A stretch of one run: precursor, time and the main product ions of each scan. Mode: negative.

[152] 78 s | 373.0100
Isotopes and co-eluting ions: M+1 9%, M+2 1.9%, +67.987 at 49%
- Short [up to 15%]: 291.0071 306.8146
- Medium [15 to 50%]: 209.0029
- Tall [over 50%]: 59.0124 127.0000 141.0159

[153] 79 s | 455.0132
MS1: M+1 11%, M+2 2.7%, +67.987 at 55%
- Medium [15 to 50%]: 73.8973 209.0031 291.0069
- Tall [over 50%]: 59.0125 127.0001 141.0158

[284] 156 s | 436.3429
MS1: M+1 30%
- Short [up to 15%]: 51.9590 131.0178 133.9410 436.3453
- Tall [over 50%]: 59.0126

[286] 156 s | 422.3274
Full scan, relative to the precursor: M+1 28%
- Tall [over 50%]: 76.7479 82.0781 83.4795 245.2460 325.3800

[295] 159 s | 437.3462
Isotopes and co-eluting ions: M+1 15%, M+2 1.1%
- Short [up to 15%]: 93.9555 228.1530 239.2440
- Tall [over 50%]: 59.0124

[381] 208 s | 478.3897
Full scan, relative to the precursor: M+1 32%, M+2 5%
- Short [up to 15%]: 261.1331 289.8374 411.4171 478.3900
- Tall [over 50%]: 59.0126

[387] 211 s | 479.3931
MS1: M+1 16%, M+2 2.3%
- Short [up to 15%]: 60.0160 137.1081 303.8517 479.3948
- Tall [over 50%]: 59.0125

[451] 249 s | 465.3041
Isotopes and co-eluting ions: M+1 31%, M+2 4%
- Short [up to 15%]: 79.9560 365.9000 440.4926 453.6717
- Tall [over 50%]: 96.9588 465.3036

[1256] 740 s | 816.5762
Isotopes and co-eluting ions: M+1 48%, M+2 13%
- Short [up to 15%]: 177.0950 332.6605 359.3697
- Medium [15 to 50%]: 59.0125 78.9577
- Tall [over 50%]: 253.2167 281.2464 742.5396 816.5695

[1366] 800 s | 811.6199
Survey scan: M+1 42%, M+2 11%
- Medium [15 to 50%]: 93.0173 224.2247 265.7877 335.8099 450.2073 811.6104
- Tall [over 50%]: 288.2921 303.8116 737.5774

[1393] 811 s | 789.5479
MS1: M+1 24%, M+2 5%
- Short [up to 15%]: 176.0018 209.9822 281.2473 341.3463 675.1097
- Medium [15 to 50%]: 78.9577 152.9944 283.2631 284.2678
- Tall [over 50%]: 789.5478

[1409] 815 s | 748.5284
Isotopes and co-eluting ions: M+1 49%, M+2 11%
- Medium [15 to 50%]: 128.9595 136.1658 297.6956 308.9840 356.1096 367.4285 442.9748 539.2814 618.4882
- Tall [over 50%]: 748.5304

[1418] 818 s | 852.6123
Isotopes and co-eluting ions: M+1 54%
- Short [up to 15%]: 399.1604 704.7197 788.6134 820.2491
- Medium [15 to 50%]: 59.0125 78.9575 303.2326
- Tall [over 50%]: 778.5736 852.6107

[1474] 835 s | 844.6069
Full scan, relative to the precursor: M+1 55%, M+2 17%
- Short [up to 15%]: 78.8738 78.9577 193.9344 219.8940 484.8166 716.3471
- Medium [15 to 50%]: 59.0125
- Tall [over 50%]: 281.2478 770.5690 844.6033

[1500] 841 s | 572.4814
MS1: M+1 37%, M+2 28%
- Short [up to 15%]: 55.0022 72.0990 115.0077 141.0039 218.8008 385.3731 390.9633 454.0842 537.4940
- Tall [over 50%]: 572.4821

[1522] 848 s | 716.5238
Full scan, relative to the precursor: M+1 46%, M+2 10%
- Short [up to 15%]: 78.9575 255.2323
- Medium [15 to 50%]: 253.2169 281.2481
- Tall [over 50%]: 716.5201

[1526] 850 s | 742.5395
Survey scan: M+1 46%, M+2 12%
- Short [up to 15%]: 78.9577 164.2083 303.8601 520.2513 592.5505
- Tall [over 50%]: 281.2485 742.5377

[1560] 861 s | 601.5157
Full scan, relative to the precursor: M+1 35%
- Short [up to 15%]: 63.8879 139.1572 291.6936 303.8138
- Tall [over 50%]: 61.9870

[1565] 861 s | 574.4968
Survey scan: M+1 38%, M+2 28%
- Medium [15 to 50%]: 60.9333 218.8151 270.0028 303.8120 472.5178
- Tall [over 50%]: 574.4980

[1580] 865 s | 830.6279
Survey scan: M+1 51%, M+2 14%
- Short [up to 15%]: 78.9575 162.0232 323.1270
- Medium [15 to 50%]: 59.0127
- Tall [over 50%]: 281.2483 756.5921 830.6262

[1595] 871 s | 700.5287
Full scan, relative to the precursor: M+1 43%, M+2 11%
- Short [up to 15%]: 121.8867 130.1402 150.8630 336.3435 379.2073 459.7820 644.8541
- Medium [15 to 50%]: 78.9577
- Tall [over 50%]: 281.2482 700.5276

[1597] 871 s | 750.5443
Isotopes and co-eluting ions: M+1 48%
- Short [up to 15%]: 117.0915 298.8466 388.9592 489.0160 634.5341
- Medium [15 to 50%]: 78.9579 303.2332 303.8099
- Tall [over 50%]: 750.5421

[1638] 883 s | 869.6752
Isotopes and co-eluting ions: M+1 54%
- Short [up to 15%]: 282.8450
- Medium [15 to 50%]: 168.0427 303.8546 715.1351
- Tall [over 50%]: 78.9578 795.6372 869.6712

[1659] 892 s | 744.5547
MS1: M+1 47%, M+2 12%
- Short [up to 15%]: 78.9579 139.8146 218.7477 420.4000 538.2693
- Medium [15 to 50%]: 283.2645
- Tall [over 50%]: 281.2478 744.5547

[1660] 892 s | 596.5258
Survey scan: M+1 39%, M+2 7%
- Short [up to 15%]: 66.0708 117.9866 148.8702 181.9512 303.8049 493.2093 528.4356 593.2175
- Tall [over 50%]: 59.0125

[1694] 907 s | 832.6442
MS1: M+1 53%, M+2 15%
- Short [up to 15%]: 80.0624 140.1077 247.9707 372.0316 666.5475
- Medium [15 to 50%]: 78.9575 309.2797
- Tall [over 50%]: 281.2480 758.6096 832.6482

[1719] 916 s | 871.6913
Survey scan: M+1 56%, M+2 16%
- Short [up to 15%]: 87.9535 94.0885 174.1171 303.8557 611.8416 652.1017
- Medium [15 to 50%]: 168.0419 871.6885
- Tall [over 50%]: 78.9577 797.6544

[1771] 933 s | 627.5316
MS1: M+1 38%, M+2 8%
- Short [up to 15%]: 61.0163 239.2851 360.3665 523.4760
- Tall [over 50%]: 61.9870

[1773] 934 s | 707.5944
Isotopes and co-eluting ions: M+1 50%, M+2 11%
- Short [up to 15%]: 79.3984 104.2714 155.3479 304.5821
- Tall [over 50%]: 61.9870

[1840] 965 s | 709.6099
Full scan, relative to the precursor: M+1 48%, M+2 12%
- Short [up to 15%]: 78.0316 93.0085
- Tall [over 50%]: 61.9870

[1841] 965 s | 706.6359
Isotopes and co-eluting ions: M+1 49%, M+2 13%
- Short [up to 15%]: 84.9573 108.8445 139.8922 143.9689 323.2063 494.1910 706.6312
- Medium [15 to 50%]: 59.0127 390.3731
- Tall [over 50%]: 646.6138

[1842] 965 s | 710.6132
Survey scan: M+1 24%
- Short [up to 15%]: 157.0114 470.0834 503.1148 568.9194 627.6080
- Tall [over 50%]: 61.9870

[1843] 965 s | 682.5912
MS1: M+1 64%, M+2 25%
- Short [up to 15%]: 61.9019 354.3741 614.9236
- Tall [over 50%]: 682.5891

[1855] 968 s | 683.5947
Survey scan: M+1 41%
- Short [up to 15%]: 86.0393 255.9943 271.3185 283.2917 400.8882 482.0560 683.5931
- Tall [over 50%]: 61.9871

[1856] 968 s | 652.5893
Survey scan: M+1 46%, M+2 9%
- Short [up to 15%]: 192.2475 338.9215 394.1419 468.1153
- Tall [over 50%]: 59.0125

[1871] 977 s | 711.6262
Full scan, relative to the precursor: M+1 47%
- Short [up to 15%]: 84.8701 175.0106 360.2874 384.4161 684.6628
- Tall [over 50%]: 61.9870

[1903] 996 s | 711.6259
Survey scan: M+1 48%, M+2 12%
- Short [up to 15%]: 74.0103 270.9764 576.6767
- Tall [over 50%]: 61.9871

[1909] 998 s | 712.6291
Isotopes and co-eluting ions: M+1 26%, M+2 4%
- Short [up to 15%]: 60.0202 93.0128 137.9914 335.7077 710.5909
- Tall [over 50%]: 61.9871

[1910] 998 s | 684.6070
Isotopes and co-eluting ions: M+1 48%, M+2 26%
- Medium [15 to 50%]: 51.8619 74.2605 80.7102 88.3274 104.2691 310.0811
- Tall [over 50%]: 684.5995

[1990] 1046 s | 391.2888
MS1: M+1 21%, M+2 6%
- Short [up to 15%]: 118.8754 220.1123 331.2680
- Tall [over 50%]: 59.0125

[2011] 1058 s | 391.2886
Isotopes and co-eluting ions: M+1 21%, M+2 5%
- Short [up to 15%]: 103.9394 131.8431 140.8744 141.1613 231.1775
- Tall [over 50%]: 59.0125

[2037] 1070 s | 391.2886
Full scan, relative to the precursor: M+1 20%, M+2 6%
- Short [up to 15%]: 124.0861 143.9979 224.2614
- Tall [over 50%]: 59.0125

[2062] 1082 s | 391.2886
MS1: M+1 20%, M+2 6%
- Short [up to 15%]: 65.2128 71.5456 111.9381 161.4273 260.5998 263.3829
- Tall [over 50%]: 59.0125

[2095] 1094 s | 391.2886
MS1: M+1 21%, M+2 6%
- Short [up to 15%]: 60.9825 126.1110 298.8614 346.9734
- Tall [over 50%]: 59.0125

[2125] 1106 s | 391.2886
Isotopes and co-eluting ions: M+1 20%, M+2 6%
- Short [up to 15%]: 105.6083 113.6284 117.7144 178.3151
- Tall [over 50%]: 59.0125

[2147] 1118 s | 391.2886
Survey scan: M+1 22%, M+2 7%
- Short [up to 15%]: 56.0485 82.9729 134.1312 145.1299
- Tall [over 50%]: 59.0125

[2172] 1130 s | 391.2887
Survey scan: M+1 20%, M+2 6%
- Short [up to 15%]: 51.2326 57.8462 117.7050 144.1868
- Tall [over 50%]: 59.0125

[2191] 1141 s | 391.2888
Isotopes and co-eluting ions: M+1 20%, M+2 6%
- Short [up to 15%]: 76.8796 187.9864
- Medium [15 to 50%]: 248.1856
- Tall [over 50%]: 59.0126

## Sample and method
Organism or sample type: Mus musculus
Mass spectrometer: Thermo Q Exactive HF hybrid Orbitrap
This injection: treatment: DON (6-diazo-5-oxo-L-norleucine); material: Cultured cells; chromatography: HILIC; WatersTM CSH-C18 (2.1 x100 mm, 1.7 μm)
Data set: Targeting Pancreatic Cancer Metabolic Dependencies through Glutamine Antagonism (Lipidomics mus musculus)
